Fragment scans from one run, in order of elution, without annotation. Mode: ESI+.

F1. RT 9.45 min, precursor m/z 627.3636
91.0562 ; intensité 19,
110.0985 ; intensité 24,
117.0719 ; intensité 16,
120.0828 ; intensité 100,
135.0826 ; intensité 10,
153.1046 ; intensité 60,
250.1626 ; intensité 18,
447.2704 ; intensité 42,
609.3522 ; intensité 65,
627.3633 ; intensité 34

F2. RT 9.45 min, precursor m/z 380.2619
82.0671 ; intensité 25,
93.0719 ; intensité 7,
96.0827 ; intensité 6,
98.0079 ; intensité 55,
138.0393 ; intensité 22,
195.0616 ; intensité 6,
247.2461 ; intensité 7,
264.2725 ; intensité 100,
362.2513 ; intensité 9,
380.2604 ; intensité 13

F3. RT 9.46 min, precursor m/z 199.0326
74.0983 ; intensité 15,
78.9989 ; intensité 10,
97.0096 ; intensité 21,
106.9940 ; intensité 43,
125.0047 ; intensité 100,
128.9529 ; intensité 9,
146.9637 ; intensité 8,
148.0208 ; intensité 11,
158.0053 ; intensité 46,
176.0161 ; intensité 37

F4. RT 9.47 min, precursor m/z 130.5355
60.9883 ; intensité 5,
67.9366 ; intensité 8,
78.9989 ; intensité 11,
84.0463 ; intensité 48,
84.0827 ; intensité 55,
85.0088 ; intensité 30,
97.0096 ; intensité 100,
108.0248 ; intensité 19,
120.0257 ; intensité 43,
125.9631 ; intensité 5

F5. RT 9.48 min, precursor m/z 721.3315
70.9968 ; intensité 9,
98.0079 ; intensité 15,
138.0394 ; intensité 7,
140.0551 ; intensité 100,
171.0978 ; intensité 33,
197.0774 ; intensité 52,
268.1520 ; intensité 14,
296.1476 ; intensité 41,
426.1908 ; intensité 15,
721.3300 ; intensité 42

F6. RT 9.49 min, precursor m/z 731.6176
60.0825 ; intensité 9,
71.0748 ; intensité 4,
86.0984 ; intensité 39,
98.9863 ; intensité 3,
104.1091 ; intensité 4,
125.0020 ; intensité 22,
184.0763 ; intensité 100,
185.0800 ; intensité 3,
731.6227 ; intensité 47

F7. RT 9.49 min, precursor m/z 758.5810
56.0513 ; intensité 1,
60.0826 ; intensité 9,
71.0748 ; intensité 4,
86.0984 ; intensité 39,
98.9862 ; intensité 3,
104.1091 ; intensité 2,
125.0020 ; intensité 24,
184.0763 ; intensité 100,
758.5805 ; intensité 64

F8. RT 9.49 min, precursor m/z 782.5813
56.0511 ; intensité 1,
60.0825 ; intensité 9,
71.0748 ; intensité 4,
86.0984 ; intensité 42,
98.9861 ; intensité 3,
104.1091 ; intensité 3,
125.0020 ; intensité 26,
146.9841 ; intensité 1,
184.0763 ; intensité 100,
782.5807 ; intensité 71

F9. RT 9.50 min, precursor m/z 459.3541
81.0719 ; intensité 9,
95.0876 ; intensité 18,
107.0877 ; intensité 11,
109.1033 ; intensité 8,
121.1033 ; intensité 16,
177.1666 ; intensité 100,
189.1668 ; intensité 12,
423.3308 ; intensité 8,
441.3434 ; intensité 29,
459.3542 ; intensité 20

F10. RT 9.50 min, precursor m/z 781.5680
60.0825 ; intensité 7,
67.0561 ; intensité 5,
71.0749 ; intensité 7,
81.0718 ; intensité 5,
86.0984 ; intensité 44,
125.0020 ; intensité 22,
146.9840 ; intensité 21,
184.0763 ; intensité 79,
185.0797 ; intensité 8,
781.5657 ; intensité 100

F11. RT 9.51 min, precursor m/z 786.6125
60.0825 ; intensité 8,
71.0748 ; intensité 4,
86.0984 ; intensité 41,
87.1016 ; intensité 1,
98.9862 ; intensité 3,
104.1089 ; intensité 3,
125.0019 ; intensité 24,
184.0762 ; intensité 100,
185.0797 ; intensité 3,
786.6101 ; intensité 64

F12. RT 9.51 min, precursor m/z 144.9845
62.9308 ; intensité 30,
71.0510 ; intensité 5,
80.9417 ; intensité 2,
81.0353 ; intensité 2,
93.0386 ; intensité 2,
99.0460 ; intensité 19,
103.9575 ; intensité 5,
121.9683 ; intensité 100,
127.0410 ; intensité 6,
144.9844 ; intensité 15

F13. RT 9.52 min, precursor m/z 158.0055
55.9361 ; intensité 3,
78.9989 ; intensité 11,
97.0096 ; intensité 41,
106.9940 ; intensité 23,
112.1142 ; intensité 4,
120.0256 ; intensité 5,
125.0047 ; intensité 100,
130.0101 ; intensité 6,
148.0208 ; intensité 15,
158.0051 ; intensité 3

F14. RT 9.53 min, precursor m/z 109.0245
71.9421 ; intensité 2,
74.9995 ; intensité 4,
77.0029 ; intensité 9,
86.0083 ; intensité 100,
87.0060 ; intensité 29,
89.0104 ; intensité 2,
95.0137 ; intensité 12,
96.0113 ; intensité 5,
98.0155 ; intensité 10,
109.0242 ; intensité 5

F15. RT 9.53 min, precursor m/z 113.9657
68.0513 ; intensité 28,
72.0462 ; intensité 6,
72.9390 ; intensité 100,
86.0618 ; intensité 9,
86.0732 ; intensité 26,
90.9497 ; intensité 37,
91.0031 ; intensité 19,
100.0081 ; intensité 8,
108.9603 ; intensité 7,
113.9659 ; intensité 21

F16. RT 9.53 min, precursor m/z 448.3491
60.0826 ; intensité 12,
67.0560 ; intensité 11,
69.0719 ; intensité 4,
79.0561 ; intensité 7,
81.0718 ; intensité 10,
85.0304 ; intensité 61,
91.0560 ; intensité 4,
93.0719 ; intensité 8,
95.0876 ; intensité 8,
448.3490 ; intensité 100

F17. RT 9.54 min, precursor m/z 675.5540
60.0826 ; intensité 8,
71.0748 ; intensité 3,
86.0984 ; intensité 34,
98.9861 ; intensité 3,
104.1091 ; intensité 3,
125.0020 ; intensité 23,
184.0763 ; intensité 100,
675.5534 ; intensité 53

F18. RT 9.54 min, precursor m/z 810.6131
56.0511 ; intensité 1,
60.0825 ; intensité 9,
71.0748 ; intensité 5,
86.0984 ; intensité 42,
98.9863 ; intensité 3,
104.1091 ; intensité 3,
125.0020 ; intensité 28,
184.0763 ; intensité 100,
185.0797 ; intensité 1,
810.6121 ; intensité 59

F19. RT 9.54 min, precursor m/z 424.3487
55.0560 ; intensité 6,
57.0352 ; intensité 4,
60.0825 ; intensité 13,
69.0717 ; intensité 8,
81.0718 ; intensité 3,
83.0874 ; intensité 5,
85.0304 ; intensité 91,
95.0876 ; intensité 3,
144.1040 ; intensité 3,
424.3481 ; intensité 100

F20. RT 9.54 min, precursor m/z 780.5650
57.0716 ; intensité 4,
60.0825 ; intensité 7,
67.0561 ; intensité 5,
71.0748 ; intensité 7,
81.0718 ; intensité 5,
86.0984 ; intensité 47,
125.0020 ; intensité 20,
146.9840 ; intensité 19,
184.0763 ; intensité 81,
780.5638 ; intensité 100

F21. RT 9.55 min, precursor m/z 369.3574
67.0561 ; intensité 8,
69.0718 ; intensité 8,
81.0718 ; intensité 15,
95.0875 ; intensité 18,
105.0719 ; intensité 9,
109.1033 ; intensité 15,
135.1190 ; intensité 11,
147.1192 ; intensité 19,
161.1350 ; intensité 15,
369.3571 ; intensité 100

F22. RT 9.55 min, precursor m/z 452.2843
55.0560 ; intensité 7,
62.0618 ; intensité 19,
69.0717 ; intensité 9,
81.0718 ; intensité 6,
83.0874 ; intensité 7,
86.0983 ; intensité 9,
280.2675 ; intensité 6,
311.2625 ; intensité 46,
434.2731 ; intensité 29,
452.2839 ; intensité 100

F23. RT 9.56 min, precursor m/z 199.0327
74.0983 ; intensité 16,
78.9989 ; intensité 9,
97.0096 ; intensité 21,
106.9940 ; intensité 44,
125.0047 ; intensité 100,
128.9529 ; intensité 12,
146.9635 ; intensité 8,
148.0207 ; intensité 10,
158.0054 ; intensité 48,
176.0162 ; intensité 41

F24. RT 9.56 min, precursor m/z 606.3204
70.9967 ; intensité 6,
91.0564 ; intensité 2,
117.0719 ; intensité 2,
140.0551 ; intensité 100,
158.0659 ; intensité 4,
171.0977 ; intensité 42,
197.0774 ; intensité 51,
268.1517 ; intensité 15,
296.1472 ; intensité 49,
606.3199 ; intensité 45

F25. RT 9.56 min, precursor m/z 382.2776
67.0561 ; intensité 7,
69.0718 ; intensité 6,
81.0718 ; intensité 6,
95.0874 ; intensité 6,
98.0079 ; intensité 19,
140.0547 ; intensité 6,
266.2884 ; intensité 22,
284.2990 ; intensité 64,
364.2646 ; intensité 6,
382.2772 ; intensité 100

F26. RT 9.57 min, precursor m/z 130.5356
56.0511 ; intensité 4,
67.9367 ; intensité 6,
78.9990 ; intensité 16,
84.0463 ; intensité 49,
84.0827 ; intensité 52,
85.0089 ; intensité 32,
88.0061 ; intensité 5,
97.0097 ; intensité 100,
108.0250 ; intensité 24,
120.0258 ; intensité 40

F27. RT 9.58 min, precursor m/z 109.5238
68.9953 ; intensité 1,
72.9390 ; intensité 1,
78.0006 ; intensité 9,
86.0083 ; intensité 6,
87.0060 ; intensité 100,
90.9497 ; intensité 1,
96.0113 ; intensité 15

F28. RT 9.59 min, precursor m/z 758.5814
60.0825 ; intensité 9,
71.0748 ; intensité 4,
86.0984 ; intensité 40,
98.9862 ; intensité 3,
104.1090 ; intensité 2,
125.0020 ; intensité 26,
184.0763 ; intensité 100,
758.5803 ; intensité 63

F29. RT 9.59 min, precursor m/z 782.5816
60.0825 ; intensité 8,
71.0748 ; intensité 4,
86.0984 ; intensité 40,
98.9862 ; intensité 3,
104.1090 ; intensité 3,
125.0019 ; intensité 25,
146.9840 ; intensité 1,
184.0763 ; intensité 100,
782.5806 ; intensité 72

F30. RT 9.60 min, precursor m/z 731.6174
60.0825 ; intensité 8,
71.0748 ; intensité 4,
86.0984 ; intensité 38,
87.1017 ; intensité 1,
98.9862 ; intensité 3,
104.1091 ; intensité 4,
125.0020 ; intensité 23,
184.0762 ; intensité 100,
185.0800 ; intensité 2,
731.6221 ; intensité 50

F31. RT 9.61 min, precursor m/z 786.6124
60.0825 ; intensité 8,
71.0748 ; intensité 4,
86.0984 ; intensité 40,
87.1016 ; intensité 1,
98.9861 ; intensité 3,
104.1090 ; intensité 3,
125.0019 ; intensité 26,
184.0762 ; intensité 100,
185.0797 ; intensité 3,
786.6098 ; intensité 56

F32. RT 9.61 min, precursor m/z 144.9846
62.9308 ; intensité 26,
71.0509 ; intensité 6,
80.9416 ; intensité 2,
81.0353 ; intensité 2,
93.0388 ; intensité 2,
99.0461 ; intensité 23,
103.9575 ; intensité 4,
121.9683 ; intensité 100,
127.0409 ; intensité 6,
144.9843 ; intensité 15

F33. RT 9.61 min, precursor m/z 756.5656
60.0826 ; intensité 8,
71.0748 ; intensité 4,
86.0984 ; intensité 40,
98.9862 ; intensité 3,
104.1090 ; intensité 3,
125.0020 ; intensité 23,
184.0763 ; intensité 100,
756.5646 ; intensité 54

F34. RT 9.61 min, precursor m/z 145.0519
57.0351 ; intensité 2,
62.9308 ; intensité 28,
71.0510 ; intensité 7,
81.0353 ; intensité 2,
99.0461 ; intensité 23,
103.9575 ; intensité 5,
121.9683 ; intensité 100,
122.0213 ; intensité 2,
127.0411 ; intensité 6,
145.0519 ; intensité 3

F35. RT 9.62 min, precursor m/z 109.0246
67.0560 ; intensité 2,
74.9994 ; intensité 4,
77.0029 ; intensité 9,
78.0006 ; intensité 3,
86.0083 ; intensité 100,
87.0060 ; intensité 34,
95.0138 ; intensité 15,
96.0114 ; intensité 7,
98.0155 ; intensité 10,
109.0244 ; intensité 5

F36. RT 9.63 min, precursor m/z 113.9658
68.0513 ; intensité 24,
69.0718 ; intensité 6,
72.9390 ; intensité 100,
86.0622 ; intensité 7,
86.0731 ; intensité 24,
90.9496 ; intensité 41,
91.0028 ; intensité 25,
100.0079 ; intensité 13,
108.9603 ; intensité 9,
113.9657 ; intensité 19

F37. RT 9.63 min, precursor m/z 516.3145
55.0559 ; intensité 2,
60.0825 ; intensité 4,
69.0716 ; intensité 3,
71.0747 ; intensité 3,
86.0984 ; intensité 18,
104.1091 ; intensité 59,
146.9841 ; intensité 15,
311.2628 ; intensité 8,
457.2394 ; intensité 21,
516.3141 ; intensité 100

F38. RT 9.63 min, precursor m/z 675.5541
60.0825 ; intensité 8,
71.0748 ; intensité 3,
86.0984 ; intensité 35,
98.9861 ; intensité 3,
104.1091 ; intensité 3,
125.0020 ; intensité 25,
184.0763 ; intensité 100,
675.5536 ; intensité 50

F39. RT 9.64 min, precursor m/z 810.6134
56.0512 ; intensité 1,
60.0825 ; intensité 9,
71.0748 ; intensité 4,
86.0984 ; intensité 40,
98.9862 ; intensité 3,
104.1091 ; intensité 3,
125.0020 ; intensité 24,
184.0763 ; intensité 100,
185.0805 ; intensité 1,
810.6121 ; intensité 65

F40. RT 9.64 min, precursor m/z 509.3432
60.0826 ; intensité 8,
71.0748 ; intensité 3,
86.0984 ; intensité 37,
98.9861 ; intensité 3,
104.1091 ; intensité 2,
125.0020 ; intensité 24,
184.0763 ; intensité 100,
509.3429 ; intensité 64

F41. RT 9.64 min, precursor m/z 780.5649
60.0825 ; intensité 8,
67.0560 ; intensité 5,
71.0748 ; intensité 6,
81.0718 ; intensité 5,
86.0984 ; intensité 43,
95.0875 ; intensité 4,
125.0020 ; intensité 19,
146.9840 ; intensité 22,
184.0763 ; intensité 77,
780.5641 ; intensité 100

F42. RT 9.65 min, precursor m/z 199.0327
74.0983 ; intensité 16,
78.9989 ; intensité 9,
97.0096 ; intensité 22,
106.9940 ; intensité 41,
125.0047 ; intensité 100,
128.9530 ; intensité 9,
146.9637 ; intensité 8,
148.0207 ; intensité 11,
158.0054 ; intensité 48,
176.0162 ; intensité 43

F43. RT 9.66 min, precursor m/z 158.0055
55.9361 ; intensité 4,
78.9989 ; intensité 11,
97.0097 ; intensité 41,
106.9940 ; intensité 25,
112.1142 ; intensité 4,
120.0258 ; intensité 6,
125.0047 ; intensité 100,
130.0102 ; intensité 6,
146.9638 ; intensité 2,
148.0209 ; intensité 18

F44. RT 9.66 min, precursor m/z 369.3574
67.0561 ; intensité 10,
69.0717 ; intensité 10,
81.0718 ; intensité 19,
95.0876 ; intensité 19,
107.0877 ; intensité 9,
109.1033 ; intensité 16,
135.1191 ; intensité 12,
147.1191 ; intensité 24,
161.1349 ; intensité 17,
369.3571 ; intensité 100

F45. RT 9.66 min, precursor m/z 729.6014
60.0826 ; intensité 7,
71.0748 ; intensité 3,
86.0984 ; intensité 36,
98.9862 ; intensité 3,
104.1091 ; intensité 4,
125.0020 ; intensité 25,
184.0763 ; intensité 100,
729.6019 ; intensité 52

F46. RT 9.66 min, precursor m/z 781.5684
60.0826 ; intensité 8,
71.0748 ; intensité 6,
81.0718 ; intensité 5,
86.0984 ; intensité 47,
87.1017 ; intensité 5,
125.0020 ; intensité 21,
146.9841 ; intensité 20,
184.0763 ; intensité 82,
185.0800 ; intensité 8,
781.5658 ; intensité 100

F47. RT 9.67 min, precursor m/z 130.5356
56.0511 ; intensité 5,
67.9366 ; intensité 10,
78.9988 ; intensité 15,
84.0463 ; intensité 48,
84.0828 ; intensité 55,
85.0088 ; intensité 29,
94.0140 ; intensité 7,
97.0097 ; intensité 100,
108.0249 ; intensité 23,
120.0257 ; intensité 39

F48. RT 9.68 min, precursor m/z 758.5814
60.0826 ; intensité 9,
71.0748 ; intensité 4,
86.0984 ; intensité 38,
98.9862 ; intensité 3,
104.1091 ; intensité 2,
125.0020 ; intensité 26,
184.0764 ; intensité 100,
758.5807 ; intensité 69

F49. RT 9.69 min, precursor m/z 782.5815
60.0825 ; intensité 9,
71.0748 ; intensité 4,
86.0984 ; intensité 39,
98.9861 ; intensité 3,
104.1090 ; intensité 3,
125.0020 ; intensité 24,
184.0763 ; intensité 100,
782.5807 ; intensité 67

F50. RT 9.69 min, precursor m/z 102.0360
56.0512 ; intensité 9,
56.9665 ; intensité 21,
57.0353 ; intensité 10,
60.0462 ; intensité 14,
74.0619 ; intensité 12,
79.0197 ; intensité 8,
84.0465 ; intensité 9,
85.0304 ; intensité 100,
87.0698 ; intensité 20,
88.0253 ; intensité 8

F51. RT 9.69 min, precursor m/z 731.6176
60.0826 ; intensité 8,
71.0748 ; intensité 3,
86.0984 ; intensité 40,
98.9862 ; intensité 3,
104.1092 ; intensité 5,
125.0020 ; intensité 23,
184.0763 ; intensité 100,
185.0800 ; intensité 3,
731.6220 ; intensité 50

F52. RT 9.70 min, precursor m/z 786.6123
60.0825 ; intensité 8,
71.0748 ; intensité 4,
86.0984 ; intensité 39,
87.1015 ; intensité 1,
98.9862 ; intensité 3,
104.1089 ; intensité 3,
125.0019 ; intensité 24,
184.0763 ; intensité 100,
185.0797 ; intensité 3,
786.6099 ; intensité 58

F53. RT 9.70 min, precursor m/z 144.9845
62.9308 ; intensité 24,
71.0510 ; intensité 7,
81.0351 ; intensité 2,
85.0303 ; intensité 2,
99.0460 ; intensité 24,
103.9574 ; intensité 5,
121.9683 ; intensité 100,
122.0212 ; intensité 2,
127.0412 ; intensité 6,
144.9844 ; intensité 14

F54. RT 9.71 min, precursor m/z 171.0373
55.0559 ; intensité 12,
72.0462 ; intensité 57,
78.9989 ; intensité 16,
83.0874 ; intensité 15,
89.0729 ; intensité 68,
97.0096 ; intensité 82,
120.0257 ; intensité 44,
130.0101 ; intensité 38,
148.0208 ; intensité 100,
148.9793 ; intensité 27

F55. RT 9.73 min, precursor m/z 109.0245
67.0559 ; intensité 3,
74.9994 ; intensité 3,
77.0029 ; intensité 7,
78.0005 ; intensité 3,
86.0083 ; intensité 100,
87.0060 ; intensité 49,
95.0137 ; intensité 13,
96.0113 ; intensité 7,
98.0154 ; intensité 10,
109.0241 ; intensité 3

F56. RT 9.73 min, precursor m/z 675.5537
60.0825 ; intensité 8,
71.0748 ; intensité 3,
86.0984 ; intensité 34,
104.1089 ; intensité 3,
120.0829 ; intensité 3,
125.0020 ; intensité 22,
155.1203 ; intensité 9,
184.0762 ; intensité 100,
630.3813 ; intensité 4,
675.5533 ; intensité 50

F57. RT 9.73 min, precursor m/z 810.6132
60.0825 ; intensité 9,
71.0748 ; intensité 4,
86.0983 ; intensité 40,
98.9861 ; intensité 3,
104.1090 ; intensité 2,
125.0019 ; intensité 26,
184.0762 ; intensité 100,
185.0799 ; intensité 1,
810.6115 ; intensité 61

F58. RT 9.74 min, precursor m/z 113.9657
68.0513 ; intensité 48,
72.9390 ; intensité 100,
86.0618 ; intensité 9,
86.0732 ; intensité 35,
90.9496 ; intensité 43,
91.0029 ; intensité 30,
100.0078 ; intensité 12,
104.0837 ; intensité 12,
108.9599 ; intensité 10,
113.9657 ; intensité 22

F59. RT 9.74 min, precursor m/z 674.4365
91.0563 ; intensité 3,
120.0829 ; intensité 40,
155.1203 ; intensité 100,
183.1157 ; intensité 24,
184.0765 ; intensité 3,
250.1622 ; intensité 5,
310.1846 ; intensité 4,
447.2709 ; intensité 24,
611.3677 ; intensité 5,
629.3791 ; intensité 42

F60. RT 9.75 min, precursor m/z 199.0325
55.9361 ; intensité 7,
74.0983 ; intensité 23,
97.0095 ; intensité 22,
106.9940 ; intensité 35,
125.0046 ; intensité 100,
128.9528 ; intensité 9,
146.9637 ; intensité 8,
148.0208 ; intensité 13,
158.0053 ; intensité 42,
176.0162 ; intensité 44

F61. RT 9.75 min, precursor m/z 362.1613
91.0562 ; intensité 69,
120.0828 ; intensité 15,
129.0720 ; intensité 16,
155.1202 ; intensité 91,
173.0036 ; intensité 16,
260.1100 ; intensité 14,
333.1477 ; intensité 44,
342.1534 ; intensité 100,
351.1584 ; intensité 19,
353.6613 ; intensité 20

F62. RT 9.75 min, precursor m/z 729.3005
60.0826 ; intensité 8,
86.0984 ; intensité 36,
125.0020 ; intensité 23,
155.1203 ; intensité 13,
173.0036 ; intensité 14,
184.0762 ; intensité 98,
191.0144 ; intensité 10,
356.1112 ; intensité 8,
683.2976 ; intensité 100,
729.3058 ; intensité 8

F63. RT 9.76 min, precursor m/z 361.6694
91.0562 ; intensité 60,
98.0079 ; intensité 22,
120.0829 ; intensité 61,
129.0720 ; intensité 43,
155.1203 ; intensité 100,
260.1102 ; intensité 92,
261.1061 ; intensité 36,
332.1499 ; intensité 16,
341.1556 ; intensité 38,
341.6557 ; intensité 32

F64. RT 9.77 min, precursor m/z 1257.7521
91.0562 ; intensité 3,
120.0829 ; intensité 45,
155.1203 ; intensité 100,
183.1157 ; intensité 23,
250.1630 ; intensité 5,
310.1846 ; intensité 6,
429.2599 ; intensité 4,
447.2706 ; intensité 19,
611.3692 ; intensité 4,
629.3787 ; intensité 63

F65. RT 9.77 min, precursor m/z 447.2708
91.0562 ; intensité 15,
103.0562 ; intensité 7,
105.0719 ; intensité 6,
117.0719 ; intensité 11,
120.0829 ; intensité 100,
131.0877 ; intensité 7,
135.0826 ; intensité 8,
250.1626 ; intensité 9,
429.2600 ; intensité 40,
447.2708 ; intensité 47

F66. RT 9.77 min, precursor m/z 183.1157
56.9439 ; intensité 13,
72.9390 ; intensité 31,
88.9343 ; intensité 4,
90.9495 ; intensité 8,
113.9657 ; intensité 61,
131.9765 ; intensité 16,
141.9608 ; intensité 13,
155.1203 ; intensité 100,
159.9717 ; intensité 19,
183.1161 ; intensité 6

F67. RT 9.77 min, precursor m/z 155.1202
56.0511 ; intensité 3,
72.9389 ; intensité 51,
86.0982 ; intensité 4,
90.9496 ; intensité 9,
101.0727 ; intensité 3,
112.1141 ; intensité 6,
113.0726 ; intensité 4,
113.9657 ; intensité 62,
131.9764 ; intensité 30,
155.1202 ; intensité 100

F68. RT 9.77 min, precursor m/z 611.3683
91.0562 ; intensité 2,
112.1142 ; intensité 1,
113.0730 ; intensité 1,
117.0719 ; intensité 2,
120.0828 ; intensité 5,
155.1203 ; intensité 100,
183.1157 ; intensité 14,
250.1627 ; intensité 2,
429.2597 ; intensité 2,
611.3680 ; intensité 56

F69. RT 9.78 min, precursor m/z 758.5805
60.0825 ; intensité 8,
71.0748 ; intensité 3,
86.0984 ; intensité 35,
98.9862 ; intensité 3,
104.1091 ; intensité 3,
125.0020 ; intensité 22,
184.0763 ; intensité 100,
758.5804 ; intensité 53

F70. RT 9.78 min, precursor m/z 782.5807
56.0512 ; intensité 1,
60.0825 ; intensité 9,
71.0748 ; intensité 4,
86.0984 ; intensité 39,
98.9862 ; intensité 3,
104.1091 ; intensité 3,
125.0020 ; intensité 26,
184.0763 ; intensité 100,
782.5807 ; intensité 68

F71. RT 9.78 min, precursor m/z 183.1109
56.9440 ; intensité 19,
72.9390 ; intensité 53,
88.9339 ; intensité 6,
90.9497 ; intensité 16,
113.9657 ; intensité 100,
131.9763 ; intensité 34,
141.9609 ; intensité 26,
154.9926 ; intensité 7,
155.1202 ; intensité 76,
159.9717 ; intensité 30

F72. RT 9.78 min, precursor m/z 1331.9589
60.0825 ; intensité 8,
71.0747 ; intensité 4,
86.0984 ; intensité 35,
98.9861 ; intensité 4,
104.1089 ; intensité 3,
125.0019 ; intensité 23,
184.0762 ; intensité 100,
703.5849 ; intensité 71

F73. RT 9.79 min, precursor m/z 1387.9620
60.0825 ; intensité 8,
71.0748 ; intensité 6,
86.0984 ; intensité 37,
98.9862 ; intensité 4,
125.0020 ; intensité 23,
184.0762 ; intensité 100,
185.0798 ; intensité 7,
758.5803 ; intensité 12,
759.5824 ; intensité 20,
760.5933 ; intensité 52

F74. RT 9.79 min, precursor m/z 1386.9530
56.0512 ; intensité 1,
60.0825 ; intensité 7,
71.0748 ; intensité 4,
86.0984 ; intensité 33,
98.9861 ; intensité 3,
104.1090 ; intensité 3,
125.0020 ; intensité 20,
184.0763 ; intensité 100,
758.5806 ; intensité 68

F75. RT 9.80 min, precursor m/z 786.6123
60.0825 ; intensité 8,
71.0748 ; intensité 4,
86.0984 ; intensité 39,
98.9861 ; intensité 3,
104.1090 ; intensité 2,
125.0020 ; intensité 25,
184.0763 ; intensité 100,
185.0798 ; intensité 3,
186.0807 ; intensité 1,
786.6096 ; intensité 55

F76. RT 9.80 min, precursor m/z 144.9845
53.0402 ; intensité 2,
57.0352 ; intensité 2,
62.9308 ; intensité 29,
71.0510 ; intensité 7,
93.0387 ; intensité 2,
99.0460 ; intensité 28,
103.9576 ; intensité 6,
121.9683 ; intensité 100,
127.0412 ; intensité 9,
144.9844 ; intensité 20

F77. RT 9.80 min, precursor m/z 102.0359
56.0512 ; intensité 11,
56.9665 ; intensité 17,
57.0352 ; intensité 13,
60.0461 ; intensité 15,
61.0414 ; intensité 7,
74.0619 ; intensité 11,
79.0197 ; intensité 9,
84.0463 ; intensité 9,
85.0303 ; intensité 100,
87.0698 ; intensité 19

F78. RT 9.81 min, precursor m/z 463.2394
85.0302 ; intensité 10,
141.0203 ; intensité 15,
149.0620 ; intensité 20,
163.0779 ; intensité 11,
191.1096 ; intensité 87,
205.1253 ; intensité 46,
217.1255 ; intensité 32,
245.1569 ; intensité 11,
287.2048 ; intensité 100,
463.2390 ; intensité 50

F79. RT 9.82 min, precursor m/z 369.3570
67.0560 ; intensité 10,
69.0718 ; intensité 10,
81.0718 ; intensité 23,
95.0875 ; intensité 22,
105.0719 ; intensité 10,
109.1032 ; intensité 18,
135.1190 ; intensité 14,
147.1191 ; intensité 23,
161.1350 ; intensité 17,
369.3572 ; intensité 100

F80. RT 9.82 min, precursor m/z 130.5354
67.9366 ; intensité 7,
78.9986 ; intensité 10,
84.0463 ; intensité 49,
84.0827 ; intensité 57,
85.0088 ; intensité 30,
93.0386 ; intensité 6,
94.0139 ; intensité 7,
97.0096 ; intensité 100,
108.0248 ; intensité 21,
120.0257 ; intensité 38

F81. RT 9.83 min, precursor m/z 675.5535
60.0825 ; intensité 9,
71.0748 ; intensité 3,
86.0983 ; intensité 36,
98.9860 ; intensité 2,
104.1089 ; intensité 3,
125.0019 ; intensité 24,
155.1202 ; intensité 5,
184.0762 ; intensité 100,
630.3828 ; intensité 3,
675.5530 ; intensité 50

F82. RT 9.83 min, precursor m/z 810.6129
56.0512 ; intensité 1,
60.0825 ; intensité 7,
71.0748 ; intensité 4,
86.0983 ; intensité 40,
98.9861 ; intensité 3,
104.1089 ; intensité 3,
125.0019 ; intensité 24,
184.0762 ; intensité 100,
185.0798 ; intensité 2,
810.6119 ; intensité 58

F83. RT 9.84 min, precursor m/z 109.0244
71.9420 ; intensité 3,
74.9994 ; intensité 7,
77.0029 ; intensité 8,
78.0006 ; intensité 4,
86.0083 ; intensité 100,
87.0060 ; intensité 38,
95.0136 ; intensité 12,
96.0112 ; intensité 6,
98.0154 ; intensité 13,
109.0242 ; intensité 5

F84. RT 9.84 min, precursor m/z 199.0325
74.0983 ; intensité 15,
78.9989 ; intensité 9,
97.0096 ; intensité 23,
106.9940 ; intensité 42,
125.0046 ; intensité 100,
128.9528 ; intensité 9,
146.9634 ; intensité 7,
148.0208 ; intensité 11,
158.0053 ; intensité 46,
176.0161 ; intensité 38

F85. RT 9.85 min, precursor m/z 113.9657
68.0513 ; intensité 35,
72.9389 ; intensité 100,
83.0878 ; intensité 6,
86.0619 ; intensité 7,
86.0732 ; intensité 30,
90.9496 ; intensité 42,
91.0028 ; intensité 38,
100.0079 ; intensité 18,
108.9605 ; intensité 10,
113.9654 ; intensité 24

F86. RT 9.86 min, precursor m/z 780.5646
60.0825 ; intensité 10,
67.0560 ; intensité 3,
71.0748 ; intensité 6,
81.0717 ; intensité 4,
86.0983 ; intensité 51,
104.1089 ; intensité 4,
125.0019 ; intensité 27,
146.9840 ; intensité 13,
184.0761 ; intensité 100,
780.5638 ; intensité 99

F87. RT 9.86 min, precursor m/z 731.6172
60.0825 ; intensité 8,
71.0748 ; intensité 3,
86.0983 ; intensité 38,
87.1015 ; intensité 1,
98.9862 ; intensité 3,
104.1089 ; intensité 4,
125.0019 ; intensité 24,
184.0762 ; intensité 100,
185.0800 ; intensité 2,
731.6221 ; intensité 46

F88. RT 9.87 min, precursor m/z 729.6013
60.0825 ; intensité 8,
71.0748 ; intensité 3,
86.0983 ; intensité 37,
98.9861 ; intensité 3,
104.1089 ; intensité 4,
125.0019 ; intensité 23,
184.0762 ; intensité 100,
683.2977 ; intensité 6,
684.3019 ; intensité 1,
729.6013 ; intensité 54

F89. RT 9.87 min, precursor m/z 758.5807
56.0511 ; intensité 1,
60.0825 ; intensité 9,
71.0748 ; intensité 4,
86.0983 ; intensité 40,
98.9861 ; intensité 3,
104.1090 ; intensité 3,
125.0019 ; intensité 25,
184.0762 ; intensité 100,
758.5800 ; intensité 65

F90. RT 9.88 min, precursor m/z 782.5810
60.0825 ; intensité 9,
71.0747 ; intensité 4,
86.0983 ; intensité 38,
98.9860 ; intensité 3,
104.1090 ; intensité 3,
125.0019 ; intensité 24,
184.0761 ; intensité 100,
782.5800 ; intensité 62

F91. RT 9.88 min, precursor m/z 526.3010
67.0560 ; intensité 33,
79.0561 ; intensité 30,
81.0717 ; intensité 20,
91.0561 ; intensité 33,
93.0718 ; intensité 25,
95.0874 ; intensité 14,
105.0718 ; intensité 19,
119.0876 ; intensité 14,
385.2791 ; intensité 97,
526.3002 ; intensité 100

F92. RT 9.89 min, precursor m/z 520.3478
60.0825 ; intensité 8,
67.0560 ; intensité 1,
71.0748 ; intensité 3,
86.0984 ; intensité 38,
98.9862 ; intensité 2,
104.1090 ; intensité 4,
125.0019 ; intensité 24,
184.0762 ; intensité 100,
502.3369 ; intensité 1,
520.3476 ; intensité 67

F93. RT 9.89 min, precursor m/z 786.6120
60.0825 ; intensité 9,
71.0748 ; intensité 4,
86.0984 ; intensité 40,
98.9862 ; intensité 4,
104.1090 ; intensité 3,
125.0020 ; intensité 26,
184.0763 ; intensité 100,
185.0798 ; intensité 3,
186.0807 ; intensité 1,
786.6102 ; intensité 54

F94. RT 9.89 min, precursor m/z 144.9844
62.9308 ; intensité 27,
71.0510 ; intensité 7,
81.0354 ; intensité 2,
85.0301 ; intensité 2,
93.0386 ; intensité 2,
99.0461 ; intensité 25,
103.9575 ; intensité 4,
121.9683 ; intensité 100,
127.0411 ; intensité 6,
144.9844 ; intensité 19

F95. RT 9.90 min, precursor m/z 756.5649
60.0825 ; intensité 9,
71.0747 ; intensité 4,
86.0984 ; intensité 39,
98.9862 ; intensité 3,
104.1089 ; intensité 4,
125.0019 ; intensité 23,
184.0762 ; intensité 100,
756.5641 ; intensité 59

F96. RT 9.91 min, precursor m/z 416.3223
76.0412 ; intensité 26,
81.0718 ; intensité 12,
95.0875 ; intensité 8,
107.0875 ; intensité 10,
109.1032 ; intensité 6,
121.1032 ; intensité 7,
135.1189 ; intensité 7,
323.2781 ; intensité 10,
341.2889 ; intensité 10,
416.3218 ; intensité 100

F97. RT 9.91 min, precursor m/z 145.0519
55.0194 ; intensité 1,
62.9308 ; intensité 26,
71.0508 ; intensité 6,
81.0353 ; intensité 2,
93.0385 ; intensité 2,
99.0461 ; intensité 22,
103.9575 ; intensité 5,
121.9683 ; intensité 100,
127.0411 ; intensité 6,
145.0518 ; intensité 3

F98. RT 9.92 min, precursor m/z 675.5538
60.0825 ; intensité 9,
71.0748 ; intensité 4,
86.0983 ; intensité 38,
98.9860 ; intensité 3,
104.1090 ; intensité 3,
125.0019 ; intensité 24,
184.0762 ; intensité 100,
675.5532 ; intensité 48

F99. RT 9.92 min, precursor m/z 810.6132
60.0825 ; intensité 9,
71.0748 ; intensité 5,
86.0984 ; intensité 40,
98.9862 ; intensité 3,
104.1090 ; intensité 3,
125.0019 ; intensité 24,
184.0762 ; intensité 100,
185.0799 ; intensité 1,
810.6122 ; intensité 61

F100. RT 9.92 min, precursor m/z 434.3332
76.0412 ; intensité 24,
81.0717 ; intensité 8,
95.0876 ; intensité 8,
107.0877 ; intensité 8,
109.1031 ; intensité 6,
135.1190 ; intensité 7,
323.2780 ; intensité 10,
341.2884 ; intensité 9,
416.3219 ; intensité 100,
434.3365 ; intensité 9

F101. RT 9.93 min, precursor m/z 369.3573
67.0560 ; intensité 8,
69.0717 ; intensité 8,
81.0718 ; intensité 16,
95.0875 ; intensité 17,
105.0720 ; intensité 9,
109.1032 ; intensité 14,
135.1189 ; intensité 11,
147.1190 ; intensité 21,
161.1350 ; intensité 17,
369.3568 ; intensité 100

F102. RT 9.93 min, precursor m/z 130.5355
67.9366 ; intensité 8,
78.9990 ; intensité 9,
84.0463 ; intensité 43,
84.0827 ; intensité 55,
85.0087 ; intensité 34,
94.0141 ; intensité 7,
97.0096 ; intensité 100,
108.0247 ; intensité 17,
120.0257 ; intensité 40,
125.9633 ; intensité 5

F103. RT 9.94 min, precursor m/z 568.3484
60.0825 ; intensité 8,
71.0747 ; intensité 3,
86.0983 ; intensité 37,
98.9860 ; intensité 2,
104.1089 ; intensité 3,
125.0019 ; intensité 23,
184.0762 ; intensité 100,
568.3479 ; intensité 64

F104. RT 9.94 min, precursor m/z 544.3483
60.0825 ; intensité 9,
71.0748 ; intensité 3,
86.0984 ; intensité 39,
98.9862 ; intensité 3,
104.1090 ; intensité 6,
125.0019 ; intensité 25,
184.0762 ; intensité 100,
526.3364 ; intensité 2,
544.3477 ; intensité 69

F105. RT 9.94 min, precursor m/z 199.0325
74.0983 ; intensité 19,
78.9989 ; intensité 8,
97.0096 ; intensité 21,
106.9940 ; intensité 42,
125.0046 ; intensité 100,
128.9529 ; intensité 12,
146.9637 ; intensité 11,
148.0208 ; intensité 15,
158.0052 ; intensité 50,
176.0161 ; intensité 42

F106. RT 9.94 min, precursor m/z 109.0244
67.0560 ; intensité 3,
74.9994 ; intensité 4,
77.0029 ; intensité 8,
78.0005 ; intensité 2,
86.0083 ; intensité 100,
87.0060 ; intensité 26,
95.0136 ; intensité 13,
96.0113 ; intensité 4,
98.0154 ; intensité 11,
109.0243 ; intensité 8

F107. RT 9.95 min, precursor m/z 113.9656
68.0513 ; intensité 34,
72.9390 ; intensité 100,
86.0620 ; intensité 8,
86.0732 ; intensité 28,
90.9497 ; intensité 37,
91.0030 ; intensité 21,
100.0078 ; intensité 9,
104.0840 ; intensité 9,
108.9605 ; intensité 11,
113.9659 ; intensité 21

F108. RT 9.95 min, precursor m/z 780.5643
60.0826 ; intensité 8,
67.0561 ; intensité 4,
71.0748 ; intensité 7,
81.0719 ; intensité 4,
86.0984 ; intensité 49,
95.0876 ; intensité 4,
125.0020 ; intensité 24,
146.9841 ; intensité 14,
184.0763 ; intensité 96,
780.5642 ; intensité 100

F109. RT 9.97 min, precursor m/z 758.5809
60.0826 ; intensité 9,
71.0748 ; intensité 4,
86.0984 ; intensité 37,
98.9861 ; intensité 3,
104.1091 ; intensité 3,
125.0020 ; intensité 22,
184.0763 ; intensité 100,
758.5805 ; intensité 63

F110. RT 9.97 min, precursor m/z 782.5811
56.0512 ; intensité 1,
60.0825 ; intensité 9,
71.0748 ; intensité 5,
86.0984 ; intensité 42,
98.9861 ; intensité 4,
104.1090 ; intensité 3,
125.0020 ; intensité 27,
184.0763 ; intensité 100,
782.5806 ; intensité 66

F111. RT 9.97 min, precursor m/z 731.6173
60.0826 ; intensité 8,
71.0748 ; intensité 3,
86.0984 ; intensité 36,
87.1017 ; intensité 1,
98.9863 ; intensité 3,
104.1091 ; intensité 5,
125.0020 ; intensité 23,
184.0763 ; intensité 100,
185.0798 ; intensité 2,
731.6218 ; intensité 49

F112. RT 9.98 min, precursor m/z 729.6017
60.0825 ; intensité 8,
71.0748 ; intensité 4,
86.0984 ; intensité 38,
98.9863 ; intensité 2,
104.1091 ; intensité 4,
125.0019 ; intensité 23,
184.0762 ; intensité 100,
683.2982 ; intensité 1,
729.6018 ; intensité 55

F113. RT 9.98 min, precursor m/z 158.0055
55.9361 ; intensité 4,
78.9989 ; intensité 12,
97.0096 ; intensité 42,
106.9940 ; intensité 29,
112.1143 ; intensité 5,
120.0258 ; intensité 6,
125.0047 ; intensité 100,
130.0099 ; intensité 6,
148.0209 ; intensité 17,
158.0058 ; intensité 3

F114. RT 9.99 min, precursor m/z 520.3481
60.0825 ; intensité 8,
67.0559 ; intensité 1,
71.0749 ; intensité 3,
86.0983 ; intensité 36,
98.9860 ; intensité 3,
104.1089 ; intensité 5,
125.0019 ; intensité 24,
184.0762 ; intensité 100,
264.2728 ; intensité 1,
520.3479 ; intensité 67

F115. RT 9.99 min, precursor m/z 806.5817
56.0512 ; intensité 1,
60.0825 ; intensité 9,
71.0748 ; intensité 4,
86.0983 ; intensité 41,
98.9861 ; intensité 4,
104.1089 ; intensité 3,
125.0019 ; intensité 27,
184.0762 ; intensité 100,
806.5806 ; intensité 67

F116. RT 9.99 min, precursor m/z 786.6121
60.0825 ; intensité 9,
71.0748 ; intensité 4,
86.0983 ; intensité 39,
87.1016 ; intensité 1,
98.9861 ; intensité 4,
104.1090 ; intensité 3,
125.0019 ; intensité 24,
184.0762 ; intensité 100,
185.0797 ; intensité 3,
786.6097 ; intensité 56

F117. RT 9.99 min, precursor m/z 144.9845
57.0351 ; intensité 1,
62.9308 ; intensité 26,
71.0510 ; intensité 5,
85.0301 ; intensité 1,
93.0384 ; intensité 1,
99.0460 ; intensité 23,
103.9575 ; intensité 5,
121.9683 ; intensité 100,
127.0413 ; intensité 7,
144.9844 ; intensité 14

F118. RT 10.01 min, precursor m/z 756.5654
60.0825 ; intensité 8,
71.0748 ; intensité 5,
86.0984 ; intensité 40,
98.9861 ; intensité 3,
104.1090 ; intensité 3,
125.0019 ; intensité 24,
184.0762 ; intensité 100,
756.5640 ; intensité 62

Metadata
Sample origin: Homo sapiens
Study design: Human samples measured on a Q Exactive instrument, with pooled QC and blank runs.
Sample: method: Q Exactive
Study: data grenoble-08-06-2020-blabla
Tags: chu
